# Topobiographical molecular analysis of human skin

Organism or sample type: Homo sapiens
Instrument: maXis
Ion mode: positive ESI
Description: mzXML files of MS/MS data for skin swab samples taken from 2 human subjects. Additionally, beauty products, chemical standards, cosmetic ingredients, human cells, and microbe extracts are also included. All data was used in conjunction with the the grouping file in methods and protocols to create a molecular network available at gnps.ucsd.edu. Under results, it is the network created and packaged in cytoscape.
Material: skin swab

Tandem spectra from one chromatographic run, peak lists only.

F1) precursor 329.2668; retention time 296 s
> 50 %: [149.059]
15–50 %: [129.065 130.050 147.075]
≤ 15 %: [91.058 99.077 105.032 119.095 125.097 126.108 127.111 131.053 161.075 163.145 169.133 197.118 200.200 205.162 215.127 235.163 251.025 259.052 259.093 261.116 275.189 283.225 291.197 293.212]

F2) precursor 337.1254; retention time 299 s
> 50 %: [335.220]
15–50 %: [106.071 124.085 137.063 153.091 158.074 164.074 167.101 209.131 235.130 244.089 244.997 247.083 277.035 277.134 301.220 302.222 303.194 303.226 309.091 317.213 319.226 335.183]

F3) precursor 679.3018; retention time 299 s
> 50 %: [365.134]
15–50 %: [125.097 337.103 366.144]
≤ 15 %: [139.073 189.063 216.168 223.119 227.117 233.164 249.147 253.102 320.236 323.171 326.205 334.205 335.213 337.218 338.105 385.008 385.211 415.234 423.733 444.103 445.262 515.316 659.774 662.335]

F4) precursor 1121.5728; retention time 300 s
> 50 %: [155.072 433.195 880.056 905.406 1117.534 1118.553]
15–50 %: [138.103 166.074 230.123 267.160 285.955 304.119 375.219 389.185 396.116 451.219 504.093 507.210 558.674 583.262 671.291 778.341 811.354 817.331 888.405 945.580 975.446 1006.392]

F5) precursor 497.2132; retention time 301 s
> 50 %: [261.110]
15–50 %: [459.315]
≤ 15 %: [105.037 147.121 175.153 176.105 193.084 234.128 251.144 263.148 275.099 278.181 282.111 297.134 312.002 319.230 323.367 325.204 353.224 384.247 394.697 400.167 407.218 447.342 463.285 464.343 465.335 472.238]

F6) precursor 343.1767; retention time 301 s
> 50 %: [105.033 163.076]
≤ 15 %: [95.050 104.072 108.068 108.085 109.011 121.106 123.079 124.085 127.075 164.079 167.106 172.898 173.078 195.026 216.118 227.057 239.184 240.175 251.106 251.198 273.186 291.192 305.205 329.200 341.195 341.231]

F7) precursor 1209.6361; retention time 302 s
> 50 %: [185.139 199.109 257.097 261.100 307.105 317.144 359.134 382.110 444.092 472.100 655.781 683.180 759.432 798.154 842.987 861.416 873.039 881.903 905.405 932.201 933.834 975.461 1001.497 1205.581]
15–50 %: [131.085 1204.577]

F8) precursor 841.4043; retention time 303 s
> 50 %: [91.055 121.069 145.104 167.083 170.085 195.120 196.124 211.114 215.137 265.153 279.174 281.160 371.217 481.219 482.221 497.268 514.959 541.241 724.838 765.191 781.342]
15–50 %: [166.072 206.117 222.137 225.123 300.137 404.266 601.272]

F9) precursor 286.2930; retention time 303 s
> 50 %: [268.265]
15–50 %: [238.255 269.267]
≤ 15 %: [97.065 105.030 135.114 137.098 147.113 160.994 173.162 197.188 201.089 214.167 217.078 217.196 239.264 244.235 249.175 250.255 251.195 251.232 251.254 267.052 267.208]

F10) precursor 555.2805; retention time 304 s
> 50 %: [97.063 117.069 131.084 132.091 337.103 347.704 495.213]
15–50 %: [107.048 118.073 125.061 129.068 133.105 147.080 149.059 175.142 189.047 227.164 235.099 243.164 249.955 294.216 306.046 317.661 347.174 365.052 390.165 499.346 539.179]

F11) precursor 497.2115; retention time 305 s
> 50 %: [129.050 209.114 261.112]
15–50 %: [89.059 135.085 173.047 183.107 205.122 237.159 262.110 264.977 267.982 268.966 277.185 281.127 291.072 291.163 302.059 305.174 319.077 323.232 324.087 337.112 367.175 397.177 416.259 468.177 495.326]

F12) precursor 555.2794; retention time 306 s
> 50 %: [119.083 131.082 337.102 495.219 496.221]
15–50 %: [92.056 105.074 112.088 117.068 118.071 135.117 155.105 186.014 207.140 261.106 262.082 295.249 304.976 338.104 365.134 376.237 476.222 515.293 523.359 531.716 537.647 553.229 553.353]

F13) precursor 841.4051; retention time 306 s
> 50 %: [95.050 128.059 129.068 143.085 144.088 153.072 159.113 167.085 169.103 180.091 181.100 192.091 195.114 201.126 209.131 213.124 240.142 279.178 421.201 481.220 541.240 556.303 578.716 623.321 720.301 757.439 837.397]
15–50 %: [194.125]

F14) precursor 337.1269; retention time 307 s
> 50 %: [335.220]
15–50 %: [106.052 109.098 124.992 125.097 149.061 152.082 155.024 157.008 160.989 163.108 168.141 172.939 173.091 191.105 203.173 204.016 220.174 221.962 229.117 252.106 257.055 257.114 257.189 273.222 298.164 320.193 331.216]

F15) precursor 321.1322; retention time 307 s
> 50 %: [199.072 300.289]
15–50 %: [104.998 111.076 127.073 139.115 145.025 155.127 177.095 179.954 183.067 190.054 200.079 205.051 221.151 235.166 237.005 242.188 246.156 256.256 276.254 277.187 298.064 305.264 313.092 318.301 319.191 319.233]

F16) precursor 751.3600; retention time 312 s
> 50 %: [437.192]
15–50 %: [438.199]
≤ 15 %: [105.065 149.100 173.081 191.108 199.115 200.081 220.109 249.154 277.117 289.182 297.138 389.747 394.329 421.121 435.249 439.186 517.170 523.736 528.187 547.344 553.270 604.081 645.243 688.439 712.928 748.458]

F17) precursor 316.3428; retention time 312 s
> 50 %: [149.059]
15–50 %: [105.033 150.063]
≤ 15 %: [106.040 112.923 121.105 124.941 135.082 147.116 153.094 155.113 191.155 204.035 209.154 236.064 240.089 241.051 253.127 254.096 255.079 263.239 265.216 278.217 279.230 280.238 283.231 296.225]

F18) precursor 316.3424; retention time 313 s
> 50 %: [149.060]
15–50 %: [105.033 150.063]
≤ 15 %: [93.093 98.977 106.035 123.114 135.113 137.096 139.044 139.075 148.981 149.039 149.098 170.054 175.143 177.127 191.086 195.129 226.835 229.111 232.145 233.119 243.226 261.180 265.217 277.157 302.242]

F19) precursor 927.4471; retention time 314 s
> 50 %: [627.281 923.017]
15–50 %: [91.053 123.079 129.069 143.087 169.107 183.117 191.091 195.113 199.107 209.135 225.128 233.134 247.147 250.131 305.188 347.148 507.236 545.971 567.245 687.300 688.305 747.335 790.988 867.361 923.440 924.021]

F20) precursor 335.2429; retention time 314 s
> 50 %: [149.058 150.065 280.238 333.204]
15–50 %: [105.033 108.967 118.002 151.124 169.070 181.087 193.128 206.048 221.114 237.186 247.135 249.166 260.208 267.056 267.095 269.100 274.156 275.199 278.012 287.197 301.189 315.673 317.209 333.161]

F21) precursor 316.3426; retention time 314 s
> 50 %: [149.061 163.075 281.211]
15–50 %: [105.033 279.232]
≤ 15 %: [93.072 111.080 123.079 123.117 125.097 126.102 136.094 137.132 138.137 140.109 143.111 147.113 150.063 151.117 156.147 164.077 177.093 185.117 187.073 244.210 263.199 280.234 294.122]

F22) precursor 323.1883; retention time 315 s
> 50 %: [321.109]
15–50 %: [321.203]
≤ 15 %: [94.070 103.055 107.050 115.056 116.068 125.028 132.056 133.062 135.041 135.078 135.117 143.052 151.073 152.079 154.964 161.064 165.041 185.096 189.039 190.104 202.126 206.014 216.089 251.201 259.168 289.205]

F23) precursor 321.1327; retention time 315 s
> 50 %: [103.053 123.075 123.114 126.095 127.070 133.098 137.954 161.100 176.082 185.094 186.106 189.099 208.100 209.134 219.039 221.083 221.157 231.903 241.100 243.155 259.166 260.166 266.049 282.088 284.186 291.143 301.219 319.224]

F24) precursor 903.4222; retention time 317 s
> 50 %: [117.068 181.103 193.105 253.080 291.200 384.263 425.239 475.233 545.270 546.289 595.336 726.337]
15–50 %: [219.127 242.145 270.975 328.263 341.224 345.184 346.878 348.112 378.152 401.269 428.119 452.169 477.177 487.029 547.284 625.307]

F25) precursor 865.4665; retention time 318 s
> 50 %: [155.070]
15–50 %: [111.045 156.074 173.081 201.101 217.105 389.182 626.004]
≤ 15 %: [99.044 154.880 183.115 195.101 243.077 257.113 292.080 390.198 391.236 429.218 433.209 441.929 461.186 473.220 501.259 520.370 649.299 657.707 800.325 821.379]

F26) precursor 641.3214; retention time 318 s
> 50 %: [128.059 129.070 131.081 143.088 157.099 199.145]
15–50 %: [93.068 95.081 117.055 121.101 130.080 149.067 155.080 161.097 178.990 262.069 291.133 295.228 344.047 440.225 462.186 533.258 541.388 556.181 598.542 607.379 639.340 639.634]

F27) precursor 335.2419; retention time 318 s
> 50 %: [149.059 150.063 151.066 333.202]
15–50 %: [105.032 117.002 119.084 137.094 177.103 179.144 181.052 192.069 215.140 264.120 265.055 269.067 272.155 273.184 277.214 294.242 301.172 303.114 311.062 325.165 333.174]

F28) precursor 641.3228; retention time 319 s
> 50 %: [105.070 129.075 259.169 300.285 639.352]
15–50 %: [106.069 117.073 141.075 149.061 158.104 263.080 266.143 277.926 282.288 309.140 319.210 330.207 330.258 331.191 333.204 341.170 364.129 365.136 372.210 373.227 473.726 493.202 502.545]

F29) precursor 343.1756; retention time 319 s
> 50 %: [163.075]
15–50 %: [105.034 164.078]
≤ 15 %: [95.083 106.038 119.097 120.017 129.073 130.998 142.078 167.075 180.087 193.129 195.137 201.106 202.095 209.992 215.029 217.192 222.019 233.219 259.254 281.160 285.038 307.185 341.081 341.236]

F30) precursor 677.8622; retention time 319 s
> 50 %: [337.103 365.137]
15–50 %: [366.140]
≤ 15 %: [115.134 123.083 173.077 243.099 257.084 266.072 286.211 287.124 325.151 335.212 344.134 355.178 361.196 363.138 367.142 419.246 422.681 433.193 444.704 451.341 454.324 460.281 561.233 660.810 666.841]

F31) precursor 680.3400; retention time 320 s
> 50 %: [365.135]
15–50 %: [337.104 366.138]
≤ 15 %: [229.159 243.139 251.043 283.278 335.218 338.108 339.244 357.230 363.234 365.188 365.227 367.143 371.190 444.180 471.793 549.323 611.404 619.420 625.850 631.263 647.396 669.352 677.792 678.378 680.346]

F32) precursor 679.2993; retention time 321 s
> 50 %: [337.105 365.134]
15–50 %: [366.138]
≤ 15 %: [95.085 149.058 163.072 187.105 198.120 209.051 211.059 227.087 228.996 283.034 300.299 319.194 334.092 337.042 338.106 339.110 363.176 365.226 367.141 368.250 369.216 385.168 506.238 526.201 588.973]

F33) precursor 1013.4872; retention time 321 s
> 50 %: [95.046 117.071 131.083 141.063 165.069 167.080 169.101 183.115 199.117 205.099 208.119 209.131 210.138 216.109 231.122 232.127 249.169 269.146 391.219 441.076 451.122 473.225 474.228 533.252 653.295 734.824 773.325 833.362]

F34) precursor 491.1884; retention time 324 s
> 50 %: [334.095]
15–50 %: [105.033 149.061 475.104]
≤ 15 %: [106.037 160.991 249.038 250.050 267.054 285.061 327.050 335.097 336.094 353.068 371.079 372.083 476.106 477.102 489.278]

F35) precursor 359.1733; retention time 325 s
> 50 %: [149.060]
15–50 %: [105.033 163.076]
≤ 15 %: [106.038 130.052 137.100 147.077 150.063 164.076 210.052 210.104 293.208 294.088 299.082 356.104]

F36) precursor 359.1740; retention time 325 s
> 50 %: [105.033 149.060 163.076]
≤ 15 %: [104.941 106.037 129.073 137.133 150.064 151.900 155.105 162.902 164.079 173.094 173.112 179.012 183.094 201.013 209.139 224.148 244.160 270.086 277.160 295.122 301.137 311.205 340.203 350.196 357.224]

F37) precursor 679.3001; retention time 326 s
> 50 %: [337.105 365.134]
15–50 %: [366.139]
≤ 15 %: [117.068 133.070 160.992 163.067 164.075 175.151 197.022 276.856 316.068 335.192 338.104 339.113 347.215 349.148 357.230 365.010 367.151 367.663 387.305 434.773 450.657 472.078 521.749 557.274 676.353]

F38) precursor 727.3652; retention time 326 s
> 50 %: [225.163 434.076]
15–50 %: [81.116 107.091 125.099 131.087 133.066 135.050 143.082 151.078 181.108 287.195 299.167 337.109 343.170 345.210 346.206 351.213 397.181 411.293 416.067 442.280 487.232 547.257 581.009 648.317 667.299 723.332]

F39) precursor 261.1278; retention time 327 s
> 50 %: [109.030 109.100 121.102 125.097 133.099 143.111 161.141 179.120 182.132 185.147 209.111 225.183 243.133 245.235 248.141 249.044]

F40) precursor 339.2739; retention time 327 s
> 50 %: [337.105]
≤ 15 %: [106.050 337.235]

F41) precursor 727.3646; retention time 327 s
> 50 %: [225.166]
15–50 %: [115.055 133.099 141.067 154.087 155.084 157.105 169.104 183.116 184.129 226.167 279.110 286.181 291.190 337.108 359.123 368.188 393.193 407.235 407.330 408.230 416.069 420.065 427.217 434.071 435.229 539.747 647.318]

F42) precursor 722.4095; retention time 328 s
> 50 %: [645.314]
15–50 %: [105.068 117.070 131.085 169.100 199.149 225.162 285.181 337.104 345.203 346.209 405.224 424.232 465.252 585.297 586.284 646.313]
≤ 15 %: [93.074 129.069 139.119 143.082 155.084 159.115 181.099 226.175 451.768 532.722 719.441]

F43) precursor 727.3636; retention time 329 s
> 50 %: [107.085 111.078 117.072 121.062 129.069 133.100 134.102 141.070 149.058 155.083 215.003 225.163 253.156 275.013 327.187 343.265 362.121 388.210 408.194 423.250 437.251 441.256 451.299 514.206 557.354 607.259 698.693 720.957]

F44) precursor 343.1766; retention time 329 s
> 50 %: [163.076]
15–50 %: [105.033]
≤ 15 %: [106.052 107.091 109.061 119.012 121.102 127.114 145.097 150.065 158.955 162.978 164.077 182.073 207.114 209.157 217.142 245.040 245.065 261.130 269.142 273.170 282.111 302.094 303.128 323.164 332.147 341.215]

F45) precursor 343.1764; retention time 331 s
> 50 %: [163.075]
15–50 %: [105.033]
≤ 15 %: [91.052 101.884 106.037 110.108 123.045 123.119 155.016 164.079 165.082 165.130 195.065 225.089 227.120 239.144 244.111 244.151 245.217 276.271 279.227 291.190 305.160 307.229 309.199 313.180 315.196 343.177]

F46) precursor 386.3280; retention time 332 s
> 50 %: [159.076 369.276]
15–50 %: [323.125 341.130 370.280]
≤ 15 %: [95.081 113.070 114.051 130.103 136.922 141.111 211.209 212.212 225.143 242.898 245.140 246.899 261.173 297.203 305.104 331.879 342.129 351.264 359.140 360.151 377.135 384.310 386.327]

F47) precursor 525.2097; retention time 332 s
> 50 %: [91.057 99.042 117.092 125.097 145.099 149.136 150.062 173.083 189.159 209.157 233.088 235.121 235.215 239.159 281.214 360.268 365.137 387.325 439.174 461.865 475.329 477.281 484.270 493.383 494.196 505.362 519.205 523.339]

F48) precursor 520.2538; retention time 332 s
> 50 %: [149.059 293.099]
15–50 %: [105.034 163.076 193.086 294.108 337.127]
≤ 15 %: [99.042 150.066 153.934 170.130 172.937 182.981 194.089 215.102 265.100 269.159 280.135 283.148 285.149 365.136 367.179 439.312 469.382 483.321 485.373 487.351 518.403]

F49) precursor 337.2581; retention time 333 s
> 50 %: [85.091 105.042 110.104 131.091 133.851 137.135 138.024 151.061 154.166 187.111 193.159 195.098 204.146 212.091 213.095 257.110 273.229 281.244 282.252 283.255 290.214 300.117 307.181 310.263 319.212 325.183 335.140 335.215]

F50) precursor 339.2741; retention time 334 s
> 50 %: [337.103]
≤ 15 %: [115.072 123.088 144.062 161.130 163.081 165.125 183.072 185.006 194.130 211.203 221.116 254.143 258.137 259.151 261.129 273.186 279.236 281.207 289.195 293.212 307.122 320.250 322.245 323.271 337.230 337.272]

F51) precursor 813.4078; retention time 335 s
> 50 %: [115.057 117.068 121.102 129.068 145.104 159.118 171.114 181.100 184.128 195.119 196.127 197.135 199.151 217.098 244.151 251.182 255.124 311.198 319.052 358.919 395.091 431.243 513.251 537.153 573.260 613.869 732.353 733.333]
